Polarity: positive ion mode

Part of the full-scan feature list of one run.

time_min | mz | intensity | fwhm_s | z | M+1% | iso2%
1.31 | 143.037 | 1.5e1 | 3 | - | - | -
1.32 | 128.954 | 2.2e1 | 20 | - | - | -
1.34 | 141.961 | 5.2e1 | 19 | - | - | -
1.34 | 158.963 | 3.2e1 | 15 | - | - | -
1.34 | 124.042 | 2.3e1 | 3 | - | - | -
1.34 | 102.089 | 1.7e1 | 3 | - | - | -
1.34 | 129.017 | 9.4e0 | 3 | - | - | -
1.35 | 437.986 | 1.2e1 | 3 | - | - | -
1.36 | 125.026 | 2.1e1 | 5 | - | - | -
1.36 | 227.024 | 1.5e1 | 3 | - | - | -
1.36 | 202.949 | 8.1e0 | 5 | - | - | -
1.37 | 130.966 | 1.8e1 | 3 | - | - | -
1.37 | 127.033 | 1.2e1 | 5 | - | - | -
1.37 | 337.092 | 6.1e0 | 3 | - | - | -
1.38 | 113.963 | 2.8e1 | 3 | - | - | -
1.39 | 170.013 | 8.1e0 | 4 | - | - | -
1.39 | 135.947 | 7.1e0 | 5 | - | - | -
1.40 | 271.964 | 6.1e0 | 5 | - | - | -
1.41 | 104.055 | 3.5e1 | 4 | - | - | -
1.41 | 102.053 | 1.2e1 | 4 | - | - | -
1.42 | 297.089 | 6.1e0 | 3 | - | - | -
1.43 | 113.965 | 2.4e1 | 5 | - | - | -
1.43 | 396.047 | 9.1e0 | 3 | - | - | -
1.44 | 189.042 | 1.2e1 | 8 | - | - | -
1.46 | 443.965 | 1.6e1 | 3 | - | - | -
1.47 | 148.067 | 1.4e1 | 5 | - | - | -
1.48 | 227.017 | 5.3e1 | 4 | - | - | -
1.48 | 123.012 | 3.4e1 | 3 | - | - | -
1.49 | 405.988 | 4.7e1 | 3 | - | - | -
1.49 | 450.978 | 4.3e1 | 3 | 1 | 45 | -
1.49 | 452.994 | 2.4e1 | 4 | - | - | -
1.49 | 247.135 | 2.4e1 | 3 | - | - | -
1.49 | 102.093 | 2.1e1 | 27 | - | - | -
1.49 | 134.045 | 7.1e0 | 4 | - | - | -
1.49 | 434.001 | 7.1e0 | 2 | - | - | -
1.50 | 111.009 | 4.3e1 | 3 | 1 | 10 | -
1.50 | 394.989 | 2.8e1 | 3 | - | - | -
1.50 | 106.050 | 1.0e1 | 6 | - | - | -
1.50 | 419.974 | 1.0e1 | 4 | - | - | -
1.51 | 201.957 | 3.3e1 | 3 | - | - | -
1.51 | 104.109 | 1.3e1 | 7 | - | - | -
1.51 | 187.111 | 1.2e1 | 3 | - | - | -
1.51 | 322.594 | 1.5e1 | 4 | - | - | -
1.51 | 127.035 | 7.1e0 | 4 | - | - | -
1.52 | 335.960 | 1.9e1 | 4 | - | - | -
1.52 | 348.087 | 1.6e1 | 4 | - | - | -
1.52 | 188.087 | 8.1e0 | 3 | - | - | -
1.52 | 283.940 | 8.1e0 | 2 | - | - | -
1.53 | 130.969 | 2.4e1 | 5 | - | - | -
1.53 | 112.960 | 8.1e0 | 4 | - | - | -
1.55 | 115.036 | 7.1e0 | 4 | - | - | -
1.58 | 114.971 | 1.5e1 | 6 | - | - | -
1.58 | 275.998 | 7.7e0 | 5 | - | - | -
1.60 | 130.967 | 2.7e1 | 6 | - | - | -
1.60 | 139.002 | 1.0e1 | 6 | - | - | -
1.61 | 135.950 | 7.1e0 | 6 | - | - | -
1.62 | 228.971 | 3.8e1 | 4 | - | - | -
1.62 | 211.968 | 3.1e1 | 3 | - | - | -
1.62 | 361.954 | 8.1e0 | 4 | - | - | -
1.62 | 169.018 | 1.1e1 | 4 | - | - | -
1.62 | 125.024 | 6.1e0 | 4 | - | - | -
1.63 | 326.971 | 1.7e1 | 3 | - | - | -
1.63 | 115.040 | 8.1e0 | 2 | - | - | -
1.64 | 135.950 | 7.1e0 | 6 | - | - | -
1.65 | 643.174 | 1.9e1 | 3 | - | - | -
1.65 | 129.022 | 1.2e1 | 4 | - | - | -
1.65 | 645.182 | 5.1e0 | 5 | - | - | -
1.66 | 127.038 | 9.1e0 | 3 | - | - | -
1.67 | 117.942 | 1.3e1 | 6 | - | - | -
1.68 | 322.588 | 2.2e1 | 7 | - | - | -
1.68 | 121.068 | 1.2e1 | 4 | - | - | -
1.68 | 114.979 | 1.2e1 | 6 | - | - | -
1.69 | 143.959 | 1.5e1 | 6 | - | - | -
1.69 | 142.966 | 1.3e1 | 4 | - | - | -
1.71 | 337.103 | 6.1e0 | 4 | - | - | -
1.72 | 112.964 | 8.1e0 | 4 | - | - | -
1.72 | 104.111 | 6.1e0 | 6 | - | - | -
1.73 | 172.056 | 8.2e0 | 4 | - | - | -
1.74 | 514.141 | 1.5e1 | 9 | - | - | -
1.74 | 121.056 | 8.3e0 | 4 | - | - | -
1.75 | 113.967 | 3.1e1 | 5 | - | - | -
1.75 | 130.967 | 2.3e1 | 3 | - | - | -
1.76 | 143.963 | 2.0e1 | 11 | - | - | -
1.76 | 155.007 | 1.5e1 | 4 | - | - | -
1.76 | 276.000 | 9.1e0 | 8 | - | - | -
1.77 | 323.088 | 1.8e1 | 6 | - | - | -
1.77 | 114.972 | 1.2e1 | 14 | - | - | -
1.79 | 172.065 | 1.2e1 | 4 | - | - | -
1.80 | 190.068 | 1.2e1 | 3 | - | - | -
1.82 | 330.063 | 5.3e1 | 3 | - | - | -
1.82 | 115.969 | 6.1e0 | 5 | - | - | -
1.83 | 130.971 | 2.7e1 | 8 | - | - | -
1.83 | 102.131 | 7.6e0 | 3 | - | - | -
1.83 | 158.000 | 7.1e0 | 3 | - | - | -
1.85 | 229.158 | 3.5e1 | 4 | - | - | -
1.87 | 538.132 | 2.1e1 | 4 | - | - | -
1.87 | 205.124 | 1.0e1 | 4 | - | - | -
1.87 | 668.077 | 7.4e0 | 4 | - | - | -
1.87 | 112.957 | 6.1e0 | 4 | - | - | -
1.88 | 130.051 | 4.8e1 | 3 | - | - | -
